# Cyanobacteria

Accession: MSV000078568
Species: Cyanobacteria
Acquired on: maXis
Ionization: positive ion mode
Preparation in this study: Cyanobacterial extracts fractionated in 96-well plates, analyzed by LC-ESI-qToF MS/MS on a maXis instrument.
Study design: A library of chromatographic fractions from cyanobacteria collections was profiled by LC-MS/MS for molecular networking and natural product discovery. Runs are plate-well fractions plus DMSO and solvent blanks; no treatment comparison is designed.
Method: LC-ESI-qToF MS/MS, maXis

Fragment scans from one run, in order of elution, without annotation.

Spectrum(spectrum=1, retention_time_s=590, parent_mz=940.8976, peakList=[(522.5950, 100), (523.5963, 40), (524.5941, 14), (294.9380, 10), (870.7620, 7), (228.9550, 6), (486.8902, 6), (689.3923, 6), (522.1918, 6), (527.4174, 6), (518.8223, 6), (226.9628, 6), (641.1061, 6), (937.5933, 6), (523.4571, 5), (522.1282, 5), (790.7870, 5), (405.3121, 5), (446.9051, 5), (451.0805, 5), (328.9449, 5), (501.8083, 5), (581.4879, 5), (812.2736, 5), (320.8618, 5), (806.8312, 5), (893.5101, 5), (159.9939, 5), (354.8881, 5), (784.8204, 5), (900.3834, 5), (432.1541, 4), (461.8223, 4), (527.3717, 4), (936.5696, 4), (289.2536, 4)])

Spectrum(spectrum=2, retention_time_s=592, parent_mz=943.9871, peakList=[(522.5975, 100), (523.5983, 42), (943.9864, 18), (398.1590, 11), (522.5240, 11), (524.6024, 9), (256.0571, 8), (465.2464, 8), (288.9220, 8), (158.9583, 8), (922.2673, 8), (320.8583, 7), (474.4447, 7), (523.3364, 7), (668.6719, 7), (398.8902, 7), (523.2796, 7), (457.2653, 7), (262.9185, 6), (466.5396, 6), (522.7061, 6), (832.7039, 6), (286.1510, 6), (442.3052, 6), (613.2480, 6), (674.1854, 6), (449.1845, 6), (522.4922, 6), (493.3370, 6), (804.8424, 6), (941.5654, 6), (300.7883, 6), (315.1543, 6), (353.8914, 6), (184.8953, 6), (226.9487, 6)])

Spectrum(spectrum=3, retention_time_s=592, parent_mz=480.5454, peakList=[(441.2961, 100), (442.3027, 32), (480.5451, 16), (135.1240, 7), (443.2989, 6), (209.0853, 6), (315.1493, 5), (315.1825, 5), (171.0058, 5), (242.2810, 5), (189.0102, 5), (367.3182, 5), (270.2763, 5), (398.8743, 5), (107.9647, 4), (316.1621, 4), (430.4594, 4), (440.7953, 4), (447.4650, 4), (170.0960, 4), (437.7708, 4), (477.3453, 4), (275.2797, 4), (351.2304, 4), (237.2235, 4), (273.1505, 4), (309.0708, 4)])

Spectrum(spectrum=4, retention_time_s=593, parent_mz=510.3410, peakList=[(510.3455, 100), (441.2979, 68), (508.5762, 67), (442.3009, 27), (374.2286, 15), (471.7879, 12), (226.9494, 10), (493.7260, 10), (170.1712, 10), (507.8502, 10), (500.8545, 10), (508.3572, 9), (467.3523, 9), (423.3363, 8), (456.7800, 8), (442.3459, 8), (445.2948, 8), (445.7906, 8), (238.9095, 8), (443.3020, 8), (451.7867, 8), (406.7840, 7), (499.8438, 7), (282.3220, 7), (426.3435, 7), (502.8923, 7), (270.8328, 7), (306.8953, 7), (398.2304, 7), (433.2140, 7), (315.1589, 6), (408.8581, 6), (499.3509, 6)])

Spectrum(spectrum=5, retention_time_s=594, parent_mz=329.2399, peakList=[(329.2422, 100), (286.2830, 11), (232.1282, 8), (245.8725, 8), (283.2792, 8), (268.2869, 8), (162.9099, 8), (227.8869, 7), (262.0186, 7), (285.2707, 7), (208.1278, 6), (287.2866, 6), (177.1533, 6), (234.7375, 6), (268.2641, 6), (309.1861, 6), (327.0702, 6), (327.1494, 6), (158.9674, 5)])

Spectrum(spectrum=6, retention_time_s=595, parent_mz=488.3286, peakList=[(488.3318, 100), (486.3553, 8), (477.3423, 7), (216.9248, 7), (221.0874, 7), (352.8808, 6), (327.1747, 6), (427.1946, 6), (456.2654, 6), (235.0182, 6), (485.3496, 6), (385.2147, 6), (389.7715, 6), (282.9812, 5), (351.2003, 5), (478.3352, 5), (477.8627, 5), (422.7590, 5), (232.1313, 4), (253.7150, 4), (458.3766, 4), (220.1180, 4), (385.1561, 4), (396.1913, 4), (283.9765, 4), (351.0363, 4), (485.9199, 4), (449.3361, 4), (218.9295, 4), (271.0326, 4), (464.3149, 4), (167.0079, 4), (420.7764, 4), (446.8081, 4), (451.3383, 4), (486.5052, 4)])

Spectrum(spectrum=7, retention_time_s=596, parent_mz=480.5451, peakList=[(441.2951, 100), (442.2995, 31), (480.5392, 12), (443.2979, 7), (447.7927, 5), (448.2524, 5), (251.2354, 5), (441.2047, 5), (477.7844, 5), (438.3371, 5), (271.0555, 5), (228.2297, 5), (247.1069, 5), (465.0443, 5), (442.3599, 4), (321.3931, 4), (414.1191, 4), (441.1002, 4), (144.0808, 4), (249.2549, 4), (440.2938, 4), (228.2868, 4), (414.2123, 4), (235.1494, 4), (413.2649, 4), (477.2668, 4), (133.0840, 4), (283.9464, 4), (99.0365, 4), (407.7641, 4), (440.7700, 4), (478.2892, 4), (431.3681, 4), (437.8164, 4), (441.8846, 3)])

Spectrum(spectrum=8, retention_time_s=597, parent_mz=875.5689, peakList=[(457.2709, 100), (458.2763, 31), (459.2728, 19), (226.9544, 16), (441.2939, 15), (455.3076, 13), (442.2992, 12), (504.0671, 10), (430.8352, 9), (463.4020, 9), (332.9171, 8), (751.1961, 8), (320.0886, 8), (149.0203, 7), (307.7949, 7), (740.9479, 7), (190.0432, 7), (812.4780, 7), (668.7079, 7), (736.8412, 7), (403.0872, 7), (400.2747, 6), (566.8649, 6), (608.8836, 6), (695.3683, 6), (252.8819, 6), (287.1114, 6), (460.2674, 6), (648.6521, 6), (873.6246, 6), (457.3546, 6), (828.7427, 6), (455.3573, 5), (456.3179, 4)])

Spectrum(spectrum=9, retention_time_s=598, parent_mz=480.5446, peakList=[(441.2969, 100), (442.3052, 34), (480.5516, 24), (256.2610, 12), (443.3113, 6), (258.2755, 5), (439.2852, 5), (125.1330, 5), (418.2490, 5), (241.1391, 5), (254.2702, 5), (296.9926, 5), (429.4399, 5), (415.2704, 4), (447.2670, 4), (129.1074, 4), (242.2717, 4), (326.9660, 4), (444.8540, 4), (401.1633, 4), (478.5332, 4), (162.9354, 4), (347.8885, 4), (358.3161, 4), (245.0618, 4), (315.1577, 3)])

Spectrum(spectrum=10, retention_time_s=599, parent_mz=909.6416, peakList=[(494.5667, 100), (495.5681, 45), (909.6471, 32), (226.9521, 15), (634.8792, 9), (441.2921, 9), (496.5737, 8), (636.8749, 8), (770.8433, 7), (906.8163, 7), (158.9625, 7), (765.7779, 7), (369.8885, 6), (442.3080, 6), (409.7846, 6), (263.0477, 6), (844.0751, 6), (331.2016, 6), (430.9216, 6), (706.4664, 6), (493.5583, 5), (503.8930, 5), (572.2709, 5), (325.0937, 5), (419.0030, 5), (468.3760, 5), (669.5113, 5), (260.0283, 5), (350.8016, 5), (495.3995, 5), (522.5979, 5), (712.4362, 5), (772.8777, 5), (905.7253, 5), (269.9721, 5), (347.1762, 5)])

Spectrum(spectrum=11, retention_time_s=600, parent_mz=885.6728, peakList=[(441.2968, 100), (442.2989, 37), (466.5332, 28), (467.5366, 20), (467.3676, 15), (443.3068, 11), (608.2747, 7), (516.9832, 6), (336.9167, 6), (654.9437, 6), (883.5306, 6), (437.8831, 6), (478.3111, 6), (644.3104, 6), (284.1477, 6), (442.4433, 5), (275.1707, 5), (288.9220, 5), (468.5623, 5), (303.2372, 5), (324.2328, 5), (548.2349, 5), (596.7881, 5), (430.8806, 5), (591.2916, 5), (331.1978, 5), (676.7408, 5), (439.2803, 4), (464.3279, 4), (488.8114, 4), (540.7849, 4), (550.2501, 4), (559.2136, 4), (797.7260, 4), (468.5287, 4), (136.0000, 4)])

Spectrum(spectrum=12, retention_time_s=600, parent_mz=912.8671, peakList=[(494.5651, 100), (495.5713, 31), (496.5780, 13), (362.9216, 10), (909.6404, 7), (910.6459, 7), (492.4929, 5), (498.9676, 5), (883.0515, 5), (569.3840, 4), (486.3852, 4), (392.1330, 4), (742.7422, 4), (790.3616, 4), (794.4351, 4), (158.9633, 4), (242.9255, 4), (264.9363, 4), (288.9287, 4), (415.4367, 4), (473.2704, 4), (908.0206, 4), (430.9169, 4), (221.0788, 4), (302.1499, 4), (377.2362, 4), (226.9496, 3), (242.9318, 3), (324.8388, 3), (457.8272, 3), (498.9051, 3), (500.6541, 3), (566.9359, 3), (788.2136, 3), (864.7344, 3), (489.3616, 3)])

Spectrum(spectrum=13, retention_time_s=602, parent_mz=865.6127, peakList=[(442.2989, 100), (441.2953, 71), (865.6153, 63), (443.3023, 44), (226.9506, 30), (444.3111, 20), (445.3196, 12), (589.4290, 12), (243.9329, 11), (316.1582, 9), (398.3095, 9), (447.3661, 9), (453.1708, 9), (456.8562, 9), (470.7877, 9), (320.8522, 9), (649.3061, 9), (669.1756, 9), (796.9833, 9), (158.9614, 9), (174.0934, 9), (339.8455, 8), (532.8890, 8), (728.7948, 8), (453.0225, 8), (734.7401, 8), (843.6401, 8), (862.6058, 8), (237.1313, 8), (633.7183, 8), (272.1280, 8), (362.9271, 8), (468.8936, 8), (776.8159, 8), (863.6335, 8), (354.1756, 7)])

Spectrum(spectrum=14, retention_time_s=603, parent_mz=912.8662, peakList=[(494.5638, 100), (495.5686, 60), (496.5682, 20), (226.9510, 11), (441.2908, 10), (158.9650, 7), (294.7226, 7), (522.5964, 6), (909.6395, 6), (576.7980, 6), (238.9125, 5), (569.3647, 5), (700.4791, 5), (759.4614, 5), (123.0840, 5), (530.7823, 5), (779.1036, 5), (562.1779, 5), (632.2737, 5), (294.9447, 4), (523.6073, 4), (481.1184, 4), (493.1510, 4), (786.5048, 4), (821.8030, 4), (850.6621, 4), (184.8843, 4), (195.9940, 4), (456.9756, 4), (498.3451, 4), (536.1611, 4), (602.3767, 4), (204.9270, 4), (288.9252, 4), (362.9273, 4), (432.9073, 4)])

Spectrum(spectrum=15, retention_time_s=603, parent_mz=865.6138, peakList=[(443.3030, 100), (441.2975, 74), (442.3004, 68), (865.6195, 48), (444.3062, 31), (728.7911, 11), (226.9545, 10), (321.1861, 9), (596.2968, 9), (315.1717, 9), (362.9310, 9), (660.9219, 9), (316.1619, 9), (370.2213, 9), (796.4836, 9), (420.3355, 8), (450.8182, 8), (458.8411, 8), (544.7912, 8), (398.2183, 8), (411.8538, 8), (243.9288, 8), (256.9623, 8), (442.3593, 8), (861.4885, 8), (373.8955, 8), (773.0263, 8), (796.7701, 8), (522.5782, 7), (366.6528, 7), (492.8903, 7), (696.8383, 7), (660.7736, 7), (741.2562, 7), (524.8259, 7), (388.8521, 6)])

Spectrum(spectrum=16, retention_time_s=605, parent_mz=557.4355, peakList=[(557.4385, 100), (554.3524, 22), (555.3637, 16), (554.8619, 16), (554.3852, 15), (524.8605, 12), (516.7614, 11), (446.2488, 11), (371.1642, 10), (393.2531, 10), (517.5535, 10), (246.2972, 10), (488.8377, 9), (220.9308, 9), (398.9377, 9), (294.9346, 8), (310.8720, 8), (125.0974, 8), (246.9130, 8), (111.1165, 8), (525.3121, 8), (246.9881, 7), (433.8605, 7), (473.1924, 7), (442.2875, 6), (226.9569, 5)])

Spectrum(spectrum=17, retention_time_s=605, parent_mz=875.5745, peakList=[(457.2706, 100), (441.2979, 33), (455.3203, 29), (362.9246, 21), (459.2710, 21), (226.9502, 16), (458.2762, 12), (462.3185, 11), (449.7582, 10), (711.0020, 10), (460.2707, 9), (373.2682, 9), (673.8802, 9), (279.0673, 8), (502.8120, 8), (873.5894, 8), (444.3041, 8), (651.3828, 8), (620.2720, 8), (317.9341, 7), (363.0184, 7), (457.3383, 7), (462.3613, 7), (232.1101, 7), (507.0521, 7), (647.4921, 7), (251.1629, 7), (805.1866, 7), (463.3333, 7), (486.7803, 7), (454.4984, 7), (666.9845, 7), (252.8692, 7), (458.3757, 7), (827.4792, 7), (456.3077, 6)])

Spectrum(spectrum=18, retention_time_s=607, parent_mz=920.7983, peakList=[(441.2966, 100), (442.2960, 62), (505.4637, 30), (226.9508, 30), (677.9764, 27), (508.5923, 27), (678.9893, 16), (565.4443, 15), (920.7977, 15), (646.8394, 14), (789.9839, 14), (433.9728, 14), (411.9189, 13), (342.9206, 13), (643.0180, 13), (362.9213, 12), (565.9868, 12), (703.8766, 12), (437.3005, 12), (502.4062, 12), (506.5864, 11), (566.9045, 11), (58.9840, 11), (332.1623, 11), (456.8357, 11), (844.1141, 11), (302.2296, 10), (502.4865, 10), (579.3687, 10), (764.8309, 10), (850.4947, 10), (871.5497, 10), (227.9594, 10), (260.8893, 10), (356.8445, 10), (506.4898, 10)])

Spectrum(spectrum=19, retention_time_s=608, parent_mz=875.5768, peakList=[(457.2703, 100), (458.2735, 29), (226.9521, 21), (441.2981, 19), (459.2753, 9), (388.8449, 8), (457.3653, 8), (138.1371, 8), (297.9851, 8), (474.3108, 7), (213.1431, 7), (277.9847, 7), (455.3137, 7), (500.4499, 6), (806.1255, 6), (456.9508, 6), (817.8037, 6), (394.3004, 6), (344.0422, 6), (417.3381, 6), (569.8646, 6), (581.7190, 6), (666.2557, 6), (873.6600, 6), (871.5993, 6), (833.0838, 5), (316.8672, 5), (409.1163, 5), (455.8537, 5), (98.0763, 5), (315.2323, 5), (385.9031, 5), (442.2973, 5), (454.4988, 5), (543.3204, 5), (702.4045, 5)])

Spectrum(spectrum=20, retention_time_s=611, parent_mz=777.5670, peakList=[(441.2969, 100), (442.2991, 30), (226.9526, 12), (777.5666, 10), (315.1531, 10), (360.3216, 8), (443.3011, 7), (406.1179, 4), (439.2853, 4), (421.4137, 3), (357.2204, 3), (388.2287, 3), (362.9174, 3), (257.9301, 3), (316.1487, 3), (505.9143, 3), (294.9398, 3), (355.2818, 3), (407.2217, 3), (573.9575, 3), (189.0293, 3), (232.8901, 3), (412.8322, 3), (296.1254, 3), (350.3020, 3), (483.3260, 3), (774.5438, 3), (158.9607, 2), (440.4192, 2), (775.5657, 2), (435.7498, 2), (774.8834, 2), (430.9133, 2), (361.2249, 2)])

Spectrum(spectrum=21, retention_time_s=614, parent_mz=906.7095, peakList=[(569.3813, 100), (570.3823, 56), (457.2593, 15), (494.5687, 14), (571.3890, 14), (458.2594, 14), (226.9500, 10), (362.9243, 7), (702.8671, 7), (360.3160, 7), (493.2665, 6), (572.3923, 6), (285.2293, 6), (508.3396, 6), (257.2817, 6), (843.6125, 5), (193.8350, 5), (735.6642, 5), (265.9579, 5), (363.9370, 5), (426.1589, 5), (488.8733, 5), (568.3694, 5), (227.9533, 5), (498.9077, 5), (460.2625, 4), (567.9744, 4), (430.9204, 4), (438.0792, 4), (166.0448, 4), (573.2666, 4), (421.8840, 4), (744.1266, 4), (250.9801, 4), (345.1246, 4), (566.4684, 4)])

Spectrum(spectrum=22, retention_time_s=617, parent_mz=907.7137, peakList=[(494.5657, 100), (226.9518, 42), (569.3795, 26), (362.9272, 19), (634.8824, 17), (570.3787, 16), (294.9299, 12), (430.9124, 12), (442.2982, 11), (498.8998, 10), (360.3247, 8), (694.4078, 8), (903.5504, 8), (904.3892, 8), (811.7515, 8), (230.1250, 7), (441.2916, 7), (490.2469, 7), (491.0493, 7), (495.5697, 7), (571.3981, 7), (540.2526, 7), (182.2227, 7), (566.2298, 7), (771.8482, 7), (231.1135, 7), (168.9608, 7), (413.2690, 7), (726.2944, 7), (268.9558, 7), (582.2799, 7), (527.3715, 6), (571.0046, 6), (214.9979, 6), (591.2963, 6), (493.5579, 6)])

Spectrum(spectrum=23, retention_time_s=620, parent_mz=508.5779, peakList=[(508.5780, 100), (441.2982, 99), (442.3025, 24), (432.3817, 11), (371.8164, 10), (471.7907, 9), (440.8161, 9), (505.3056, 9), (226.9531, 9), (506.3152, 9), (444.6693, 9), (460.3050, 8), (307.9066, 8), (422.9556, 8), (303.8441, 7), (371.1527, 7), (375.2903, 7), (465.8132, 7), (506.5622, 7), (184.8871, 7), (249.1293, 7), (254.2162, 7), (429.3491, 7), (271.8033, 7), (447.7849, 7), (131.0893, 7), (239.9290, 7), (240.8950, 7), (443.3119, 7), (270.3084, 6), (469.8091, 6)])

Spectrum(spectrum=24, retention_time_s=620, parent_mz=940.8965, peakList=[(522.5938, 100), (523.5959, 59), (524.6031, 13), (362.9221, 6), (515.3598, 5), (371.1335, 5), (226.9501, 4), (880.2500, 4), (443.3146, 4), (522.8880, 4), (389.8581, 4), (393.2966, 4), (918.6076, 4), (605.7491, 4), (522.6819, 4), (646.7783, 4), (143.0934, 4), (354.9030, 4), (227.9562, 4), (410.0262, 4), (937.5933, 4), (650.7125, 4), (264.8229, 3), (635.8604, 3), (294.9306, 3), (419.3202, 3), (498.8831, 3), (521.5784, 3), (523.4571, 3), (567.8083, 3), (584.4001, 3), (629.4271, 3), (687.7784, 3), (760.5208, 3), (447.8818, 3), (522.2510, 3)])

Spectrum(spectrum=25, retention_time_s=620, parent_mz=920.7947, peakList=[(441.2966, 100), (789.9842, 34), (226.9509, 30), (442.3002, 26), (508.5929, 21), (306.8923, 16), (543.9974, 15), (384.0944, 13), (174.9350, 13), (650.9359, 13), (677.0308, 13), (440.2856, 13), (693.9938, 12), (915.8406, 12), (443.3050, 12), (566.3768, 12), (736.8411, 12), (499.9062, 11), (710.4396, 11), (294.9487, 11), (514.8629, 11), (575.2314, 11), (261.2268, 10), (342.8135, 10), (581.4302, 10), (646.1963, 10), (777.2717, 10), (292.2539, 10), (374.8817, 10), (502.5031, 10), (506.4657, 10), (804.8817, 10), (498.8965, 10), (587.3487, 10), (186.0364, 9), (453.2306, 9)])

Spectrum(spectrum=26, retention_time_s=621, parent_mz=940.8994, peakList=[(522.5960, 100), (523.6003, 42), (226.9499, 11), (524.6005, 11), (770.8918, 4), (900.2099, 4), (362.9259, 4), (467.7267, 4), (282.3119, 4), (444.3124, 3), (255.0801, 3), (525.6999, 3), (525.9053, 3), (574.7397, 3), (760.7621, 3), (307.9973, 3), (524.9380, 3), (746.7562, 3), (520.4692, 3), (906.8023, 3), (521.5944, 3), (524.5367, 3), (725.3024, 3), (457.2736, 3), (600.4062, 3), (808.7430, 3), (271.2030, 3), (320.8652, 3), (419.3078, 3), (421.3196, 3), (430.9011, 3), (451.6555, 3), (494.5577, 3), (584.7272, 3), (441.3003, 3), (690.9974, 3)])

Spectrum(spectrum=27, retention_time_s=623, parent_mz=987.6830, peakList=[(441.2965, 100), (569.3815, 64), (442.2987, 26), (570.3809, 14), (457.2610, 9), (571.3950, 7), (443.3037, 6), (226.9475, 6), (315.1558, 5), (987.6860, 5), (171.0109, 4), (860.2505, 4), (277.1519, 4), (327.1227, 3), (430.9165, 3), (441.1545, 3), (569.2556, 3), (135.0014, 3), (172.0067, 3), (306.9153, 3), (466.5479, 3), (533.0915, 3), (210.1371, 3), (235.1158, 3), (249.1543, 3), (459.2804, 3), (641.7914, 3), (674.8415, 3), (818.8101, 3), (569.6166, 3), (497.2127, 3), (566.8930, 3), (123.1238, 3), (718.7592, 3), (329.3492, 3), (442.8745, 3)])

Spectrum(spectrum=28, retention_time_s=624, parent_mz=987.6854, peakList=[(441.2976, 100), (569.3808, 57), (442.3002, 30), (570.3823, 24), (443.3045, 5), (987.6850, 3), (226.9506, 3), (571.3834, 3), (430.9136, 2), (457.2532, 2), (315.1511, 2), (439.2856, 2), (566.8853, 2), (158.9608, 1), (306.8997, 1), (444.3025, 1), (458.2548, 1), (508.5918, 1), (509.5831, 1), (227.9630, 1), (559.9575, 1), (316.1668, 1), (214.1291, 1), (256.9528, 1), (299.9706, 1), (569.6025, 1), (438.9500, 1), (629.1124, 1), (330.9913, 1), (482.3175, 1), (735.3104, 1), (287.1518, 1), (345.1235, 1), (439.7886, 1), (817.7969, 1), (902.7620, 1)])

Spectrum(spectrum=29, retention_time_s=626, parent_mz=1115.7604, peakList=[(569.3778, 100), (570.3833, 53), (226.9478, 16), (457.2524, 12), (566.8823, 11), (362.9210, 10), (430.9234, 9), (571.3977, 9), (442.2964, 6), (953.7764, 6), (226.8095, 6), (345.1315, 6), (432.0876, 6), (888.3584, 6), (361.3401, 5), (868.3138, 5), (373.8608, 5), (441.2929, 5), (158.9631, 5), (444.0228, 5), (838.8317, 5), (873.4299, 5), (572.0417, 5), (458.2960, 5), (378.9466, 4), (772.7273, 4), (839.8499, 4), (307.1524, 4), (357.1487, 4), (367.0721, 4), (507.1324, 4), (569.8301, 4), (912.8245, 4), (227.1123, 4), (315.1575, 4), (988.7051, 4)])

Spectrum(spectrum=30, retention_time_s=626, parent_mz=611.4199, peakList=[(569.3801, 100), (570.3817, 33), (611.4254, 18), (457.2556, 15), (441.2988, 9), (571.3829, 9), (345.1277, 8), (536.5851, 5), (579.3439, 5), (235.0425, 5), (442.3033, 5), (249.7609, 5), (571.1814, 5), (589.4195, 5), (201.9545, 4), (456.8520, 4), (604.3923, 4), (150.1351, 4), (226.9501, 4), (547.9781, 4), (253.1382, 4), (316.1653, 4), (574.3148, 4), (270.9899, 4), (541.3169, 4), (268.3293, 4), (282.3218, 4), (564.7149, 4), (569.2839, 4), (324.3436, 4), (336.9199, 4), (401.2825, 4), (404.0585, 4), (528.8258, 4), (272.9035, 3), (462.9561, 3)])

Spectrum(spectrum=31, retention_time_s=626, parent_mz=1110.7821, peakList=[(569.3799, 100), (570.3798, 28), (430.9066, 10), (226.9518, 8), (571.3829, 7), (567.3668, 6), (158.9686, 5), (458.2540, 5), (560.8712, 5), (457.2581, 4), (566.8816, 4), (567.1724, 4), (974.8162, 4), (1040.8787, 4), (294.9412, 3), (363.9061, 3), (571.8275, 3), (599.3821, 3), (606.7876, 3), (876.3148, 3), (334.8335, 3), (362.9167, 3), (442.2922, 3), (788.7502, 3), (828.3607, 3), (160.9646, 3), (435.2668, 3), (461.7748, 3), (441.2926, 3), (339.0058, 3), (511.5122, 3), (568.0450, 3), (568.8992, 3), (644.6888, 3), (715.3123, 3), (242.9287, 3)])

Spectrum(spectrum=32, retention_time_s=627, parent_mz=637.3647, peakList=[(569.3762, 100), (570.3816, 62), (226.9507, 39), (571.3843, 18), (158.9628, 17), (362.9269, 16), (430.9086, 11), (461.2291, 8), (221.1112, 8), (635.3416, 8), (637.3555, 8), (457.2575, 7), (365.1145, 7), (606.3854, 7), (431.9220, 7), (573.6423, 6), (360.3116, 6), (527.6134, 6), (561.2552, 6), (214.9935, 6), (311.2895, 6), (441.3022, 6), (219.1031, 6), (316.9231, 5), (490.2950, 5), (539.9006, 5), (566.8904, 5), (593.3013, 5), (365.9304, 5), (444.7821, 5), (570.2625, 5), (228.9548, 5), (447.2371, 5), (458.2653, 5), (499.2117, 5), (562.2840, 5)])

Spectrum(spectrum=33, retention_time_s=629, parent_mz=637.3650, peakList=[(569.3813, 100), (570.3849, 67), (430.9178, 21), (571.3911, 19), (226.9517, 18), (158.9623, 11), (362.9275, 10), (634.4124, 7), (227.9573, 6), (345.1333, 6), (572.3895, 6), (561.2940, 5), (458.2625, 5), (556.7308, 5), (90.9714, 5), (569.1796, 5), (571.5648, 4), (569.2271, 4), (221.1172, 4), (363.9290, 4), (218.9383, 4), (569.0134, 4), (532.7836, 4), (233.0091, 4), (569.2745, 4), (633.4431, 4), (252.8754, 4), (348.8654, 4), (160.9697, 3), (441.2799, 3), (165.9318, 3), (225.1250, 3), (303.1782, 3), (378.9118, 3), (457.2453, 3), (557.3321, 3)])

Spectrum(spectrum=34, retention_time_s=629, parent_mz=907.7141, peakList=[(569.3802, 100), (570.3848, 61), (226.9514, 50), (362.9251, 50), (494.5660, 34), (158.9624, 22), (571.3858, 21), (360.3237, 16), (430.9138, 15), (457.2602, 13), (458.2627, 9), (498.9080, 8), (702.8646, 8), (503.2538, 7), (593.3016, 7), (624.8409, 7), (361.2353, 7), (570.2343, 6), (495.5663, 6), (864.8394, 6), (227.9591, 6), (320.8710, 6), (503.2984, 6), (294.9379, 6), (570.8143, 6), (210.9457, 5), (625.2689, 5), (362.2791, 5), (442.2941, 5), (561.0835, 5), (903.5811, 5), (640.7782, 5), (771.8585, 5), (459.2610, 5), (626.3892, 5), (635.8820, 5)])

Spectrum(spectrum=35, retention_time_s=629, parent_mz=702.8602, peakList=[(569.3803, 100), (570.3832, 33), (226.9516, 23), (430.9112, 19), (158.9638, 15), (457.2581, 13), (571.3804, 12), (320.8616, 9), (362.9208, 8), (458.2402, 8), (567.8886, 6), (158.0285, 6), (284.0369, 6), (431.9207, 5), (498.9073, 5), (700.4844, 5), (451.2832, 5), (669.4437, 5), (699.4871, 5), (358.7266, 5), (432.9178, 5), (581.2380, 5), (220.9308, 4), (156.9819, 4), (286.3109, 4), (494.5700, 4), (566.8810, 4), (286.1373, 4), (434.8933, 4), (157.0841, 4), (284.2516, 4), (443.8510, 4), (346.1308, 4), (419.3125, 4), (610.3920, 4), (638.3763, 4)])

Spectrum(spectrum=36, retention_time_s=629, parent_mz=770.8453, peakList=[(226.9510, 100), (158.9635, 22), (362.9274, 10), (498.8968, 9), (227.9551, 6), (566.8813, 5), (230.9289, 5), (430.9117, 5), (634.8785, 5), (462.0487, 5), (569.4218, 4), (356.9306, 4), (288.9218, 4), (294.9353, 4), (346.7903, 4), (195.0004, 4), (452.7432, 4), (449.1926, 4), (567.8886, 4), (570.3882, 4), (603.3409, 4), (569.3525, 4), (767.5391, 4), (273.2490, 3), (669.9588, 3), (348.8839, 3), (437.8579, 3), (735.5122, 3), (769.1849, 3), (349.1740, 3), (766.5562, 3), (768.5669, 3), (355.2854, 3), (562.5319, 3), (569.9254, 3), (702.8639, 3)])

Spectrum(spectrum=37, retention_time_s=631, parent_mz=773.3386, peakList=[(226.9515, 100), (158.9646, 36), (441.2920, 12), (228.9537, 7), (227.9650, 7), (498.9130, 7), (569.3849, 7), (90.9751, 7), (228.9217, 6), (430.9219, 6), (566.8749, 6), (355.2853, 4), (168.1363, 4), (121.1024, 4), (687.0732, 3), (702.8544, 3), (101.9455, 3), (339.1707, 3), (227.0223, 3), (397.7456, 3), (442.7109, 3), (197.9998, 3), (440.2726, 3), (731.2841, 3), (541.3076, 3), (553.8975, 3), (439.2833, 3), (457.2497, 3), (637.3714, 3), (770.8453, 3), (634.8909, 3)])

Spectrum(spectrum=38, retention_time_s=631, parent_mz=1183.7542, peakList=[(569.3790, 100), (570.3839, 44), (637.3679, 43), (638.3729, 15), (571.3889, 13), (226.9513, 9), (362.9303, 9), (634.8768, 9), (498.9020, 6), (1115.7693, 4), (1116.7870, 4), (1117.7574, 4), (457.2542, 4), (587.3842, 3), (639.3726, 3), (572.3878, 3), (158.9647, 3), (430.9115, 3), (640.4123, 3), (423.0493, 3), (294.8831, 2), (458.2542, 2), (635.3350, 2), (1118.7863, 2), (184.8896, 2), (227.9680, 2), (508.2401, 2), (569.0938, 2), (984.6874, 2), (417.7927, 2), (518.1057, 2), (569.6780, 2), (1042.7803, 2), (437.9494, 2), (568.4862, 2), (633.4929, 2)])

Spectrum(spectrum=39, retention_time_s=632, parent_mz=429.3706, peakList=[(429.3716, 100), (427.2807, 11), (226.9521, 11), (175.1131, 8), (158.9707, 6), (163.1117, 6), (411.3518, 5), (271.2029, 5), (143.0909, 4), (176.1216, 4), (237.2049, 4), (107.0866, 4), (157.1009, 4), (231.1860, 3), (95.0852, 3), (137.1329, 3), (159.1181, 3), (365.3200, 3), (130.0793, 3), (270.1909, 3), (403.2787, 3), (197.1381, 3), (109.0614, 3), (213.1630, 3), (93.0697, 3), (177.1294, 3), (297.2188, 3), (105.0702, 3), (162.0979, 3), (227.0104, 3), (104.0951, 3), (123.1171, 3), (161.0934, 3), (179.1858, 3), (201.1338, 3), (163.1496, 3)])

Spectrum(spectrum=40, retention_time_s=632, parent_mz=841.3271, peakList=[(226.9506, 100), (294.9384, 69), (158.9629, 24), (441.2994, 17), (427.2848, 17), (184.8876, 17), (569.3846, 15), (291.1930, 9), (295.9391, 9), (252.8748, 9), (430.9193, 9), (570.3862, 9), (838.6210, 8), (799.2692, 8), (839.5692, 8), (141.1806, 7), (473.2267, 7), (632.8669, 7), (293.1732, 7), (94.0864, 7), (266.1297, 6), (634.8789, 6), (227.9657, 6), (57.0329, 6), (299.1849, 6), (316.1512, 6), (498.9013, 6), (566.8842, 6), (589.4678, 6), (428.2986, 6), (293.2379, 6), (296.1320, 6), (429.2910, 6), (90.9713, 5), (156.9868, 5), (294.9891, 5)])
